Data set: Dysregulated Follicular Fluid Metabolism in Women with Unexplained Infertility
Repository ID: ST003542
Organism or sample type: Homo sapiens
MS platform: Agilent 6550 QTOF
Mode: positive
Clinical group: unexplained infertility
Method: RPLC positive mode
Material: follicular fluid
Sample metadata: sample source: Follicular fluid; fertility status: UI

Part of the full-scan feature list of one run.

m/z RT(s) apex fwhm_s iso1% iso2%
134.060 1201 5.5e2 55 - -
199.093 1201 5.3e2 39 - -
165.064 1201 5.1e2 13 - -
166.049 1201 4.9e2 82 - -
155.045 1201 4.1e2 7 - -
101.079 1201 2.9e2 16 - -
171.061 1202 5.4e2 51 - -
360.702 1202 4.2e2 16 - -
108.067 1203 1.4e3 40 - -
193.084 1203 4.0e2 16 - -
205.047 1203 3.4e2 11 - -
223.091 1203 3.2e2 6 - -
195.100 1204 5.5e2 21 - -
114.061 1204 5.0e2 10 - -
126.056 1204 4.8e2 25 - -
154.131 1204 3.4e2 14 - -
190.847 1205 5.9e2 65 - -
118.064 1205 3.6e2 14 - -
196.072 1206 4.5e2 12 - -
146.994 1206 4.1e2 32 - -
182.016 1206 3.9e2 24 - -
191.080 1206 3.6e2 20 - -
281.246 1206 3.5e2 26 - -
267.077 1206 3.4e2 14 - -
143.106 1206 3.3e2 13 - -
184.026 1206 3.1e2 11 - -
245.098 1206 3.1e2 10 - -
476.617 1206 2.8e2 15 - -
238.057 1207 7.0e2 15 - -
115.075 1207 6.0e2 26 - -
164.051 1207 4.1e2 20 - -
130.086 1210 4.9e2 17 - -
331.224 1210 4.1e2 14 - -
198.123 1210 2.7e2 12 - -
190.931 1211 6.2e2 39 - -
155.106 1211 5.4e2 21 - -
237.060 1211 4.7e2 13 - -
279.230 1211 3.4e2 30 - -
149.068 1213 1.0e3 140 - -
144.064 1213 4.9e2 63 - -
202.179 1213 4.8e2 22 - -
189.970 1213 4.7e2 53 - -
163.111 1213 3.6e2 48 - -
484.632 1213 3.1e2 18 - -
145.102 1214 3.4e2 12 - -
209.152 1214 3.3e2 10 - -
145.065 1215 6.0e2 9 - -
434.855 1215 4.4e2 28 - -
146.071 1215 4.3e2 9 - -
265.060 1215 4.0e2 20 - -
165.050 1215 3.9e2 10 - -
139.987 1215 3.4e2 17 - -
102.054 1215 3.4e2 18 - -
279.157 1215 2.8e2 17 - -
112.977 1216 3.5e2 28 - -
163.072 1217 7.0e2 51 - -
199.093 1217 5.2e2 14 - -
101.019 1217 5.2e2 13 - -
173.057 1217 4.1e2 32 - -
110.070 1218 1.1e3 15 - -
154.047 1218 7.9e2 46 - -
117.991 1218 4.9e2 12 - -
140.033 1218 3.3e2 18 - -
123.043 1219 6.7e2 19 - -
151.049 1219 5.8e2 14 - -
199.999 1219 5.5e2 17 - -
107.543 1219 4.1e2 20 - -
284.265 1219 2.6e2 6 - -
127.037 1220 1.1e3 7 - -
149.064 1220 9.3e2 17 - -
237.061 1220 5.5e2 33 - -
181.121 1220 4.4e2 14 - -
118.065 1220 4.3e2 16 - -
136.045 1221 5.2e2 11 - -
542.590 1221 4.0e2 14 - -
236.065 1221 3.7e2 14 - -
172.988 1221 3.7e2 10 - -
161.037 1221 3.2e2 18 - -
195.134 1222 5.2e2 9 - -
145.965 1222 3.5e2 8 - -
127.556 1222 3.3e2 13 - -
205.047 1222 3.3e2 7 - -
116.106 1224 7.4e2 72 - -
126.055 1224 5.3e2 42 - -
166.086 1225 3.9e2 35 - -
168.065 1225 3.3e2 11 - -
137.068 1226 1.3e3 161 - -
145.037 1226 6.0e2 16 - -
192.844 1226 5.0e2 80 - -
331.224 1226 4.9e2 16 - -
215.087 1226 4.1e2 69 - -
245.100 1226 3.8e2 11 - -
108.067 1227 1.4e3 9 - -
197.030 1227 6.2e2 61 - -
198.093 1227 4.6e2 26 - -
195.099 1228 7.4e2 20 - -
153.057 1228 4.6e2 19 - -
161.069 1228 4.1e2 14 - -
122.024 1228 3.2e2 10 - -
120.089 1231 1.0e3 69 - -
365.103 1231 4.9e2 107 - -
188.069 1231 4.6e2 46 - -
392.286 1231 3.7e2 36 - -
147.023 1231 3.0e2 15 - -
120.083 1232 8.7e2 13 - -
221.115 1232 4.2e2 16 - -
233.078 1232 4.1e2 27 - -
536.574 1232 3.3e2 19 - -
205.083 1232 3.1e2 12 - -
235.094 1233 5.1e2 58 - -
129.101 1233 4.4e2 16 - -
370.713 1233 4.1e2 19 - -
151.038 1235 5.2e2 48 - -
130.085 1235 5.1e2 23 - -
211.091 1235 5.0e2 28 - -
143.106 1235 4.9e2 13 - -
140.068 1235 4.9e2 7 - -
115.075 1235 4.8e2 11 - -
207.078 1235 4.3e2 24 - -
155.069 1236 6.6e2 52 - -
206.985 1236 4.1e2 83 - -
101.059 1236 3.5e2 13 - -
253.106 1236 3.4e2 20 - -
177.126 1236 3.0e2 14 - -
113.023 1237 1.0e3 85 - -
165.053 1237 5.3e2 14 - -
255.046 1237 4.5e2 37 - -
258.816 1237 3.6e2 35 - -
193.083 1237 3.5e2 12 - -
145.069 1238 6.6e2 17 - -
265.060 1238 5.9e2 62 - -
109.028 1238 5.3e2 56 - -
117.994 1238 4.2e2 44 - -
200.000 1238 3.4e2 11 - -
202.046 1238 3.0e2 15 - -
110.069 1239 1.3e3 15 - -
120.053 1239 8.0e2 12 - -
144.042 1239 6.6e2 30 - -
162.052 1239 6.1e2 11 - -
155.105 1239 5.1e2 19 - -
133.975 1239 4.3e2 9 - -
154.131 1239 3.4e2 6 - -
108.067 1242 1.4e3 24 - -
149.064 1242 9.5e2 19 - -
209.153 1242 3.3e2 20 - -
316.937 1242 3.2e2 8 - -
147.053 1243 1.1e3 17 - -
193.049 1243 4.8e2 37 - -
182.016 1243 4.8e2 54 - -
146.070 1244 5.8e2 29 - -
137.043 1244 5.3e2 13 - -
225.109 1244 4.2e2 26 - -
237.147 1244 4.0e2 99 - -
240.158 1245 6.8e2 21 - -
167.069 1245 6.7e2 13 - -
142.982 1245 6.0e2 14 - -
240.083 1245 5.6e2 29 - -
181.121 1245 3.8e2 9 - -
196.071 1245 3.1e2 15 - -
132.888 1247 4.8e2 39 - -
140.033 1247 4.2e2 11 - -
478.615 1248 3.2e2 14 - -
434.856 1248 3.2e2 24 - -
419.313 1249 3.8e2 15 - -
255.106 1250 4.4e2 37 - -
205.047 1250 3.7e2 7 - -
141.958 1250 3.5e2 34 - -
418.659 1250 3.2e2 28 - -
476.619 1250 3.1e2 11 - -
189.991 1251 5.3e2 76 - -
190.847 1251 4.3e2 46 - -
214.970 1251 3.7e2 29 - -
162.053 1252 7.4e2 11 - -
145.065 1252 6.5e2 20 - -
102.054 1252 5.8e2 30 - -
392.285 1252 3.6e2 37 - -
195.099 1255 5.7e2 46 - -
118.065 1255 5.7e2 48 - -
134.060 1255 4.7e2 26 - -
115.075 1256 5.0e2 68 - -
164.053 1256 4.6e2 18 - -
131.050 1257 8.1e2 195 - -
198.860 1257 4.1e2 30 - -
160.096 1257 3.7e2 11 - -
484.631 1259 3.8e2 55 - -
166.086 1259 3.1e2 9 - -
128.106 1260 6.6e2 42 - -
143.081 1260 3.9e2 10 - -
482.633 1260 2.5e2 10 - -
130.086 1261 4.0e2 24 - -
163.111 1261 3.0e2 10 - -
148.041 1262 7.3e2 35 - -
248.805 1262 6.2e2 190 - -
171.060 1262 5.8e2 59 - -
279.230 1262 4.7e2 79 - -
536.573 1262 3.9e2 20 - -
281.246 1262 3.8e2 33 - -
101.020 1262 3.4e2 13 - -
253.107 1262 3.4e2 14 - -
227.076 1263 5.0e2 108 - -
